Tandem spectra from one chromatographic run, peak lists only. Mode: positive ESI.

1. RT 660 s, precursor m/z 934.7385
strong (>30%): 184.0738
medium (5-30%): 86.0972 125.0003 876.6850 877.6904
weak (<5%): 71.0738 104.1076 185.0769

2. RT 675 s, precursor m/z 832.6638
strong (>30%): 184.0737 832.6658
medium (5-30%): 59.0613 613.3732 648.0584

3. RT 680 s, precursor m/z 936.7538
strong (>30%): 184.0737
medium (5-30%): 86.0972 125.0002 878.7009 879.7046
weak (<5%): 71.0738 98.9849 104.1077 185.0779

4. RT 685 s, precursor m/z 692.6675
strong (>30%): 59.0613
medium (5-30%): 301.1418 413.2689
weak (<5%): 101.9116 114.0086 165.1652 169.8484 273.0804 309.2868 414.2708

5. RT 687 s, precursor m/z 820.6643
strong (>30%): 820.6641
medium (5-30%): 184.0741
weak (<5%): 59.0613 143.8193 236.9891 252.7928 406.4498 553.3259 639.7363 664.8658

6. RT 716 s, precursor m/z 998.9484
strong (>30%): 608.6711
medium (5-30%): 296.3315 352.3940 590.6580 609.6747
weak (<5%): 300.3252

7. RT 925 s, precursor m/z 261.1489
strong (>30%): 159.0113
medium (5-30%): 59.0614 113.0601 120.0014 141.0010 177.0223

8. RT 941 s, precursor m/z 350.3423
strong (>30%): 350.3408
medium (5-30%): 69.0708 75.0656 86.0972 112.0761

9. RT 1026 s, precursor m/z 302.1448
strong (>30%): 302.1448
medium (5-30%): 71.9557 100.9088 102.1284

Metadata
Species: Homo sapiens
Preparation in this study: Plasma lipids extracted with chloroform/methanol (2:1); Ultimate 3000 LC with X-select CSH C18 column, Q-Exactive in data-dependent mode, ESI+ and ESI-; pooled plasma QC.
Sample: material: plasma; extract: chloroform/methanol (2:1); method: positive mode (ESI+)
Study: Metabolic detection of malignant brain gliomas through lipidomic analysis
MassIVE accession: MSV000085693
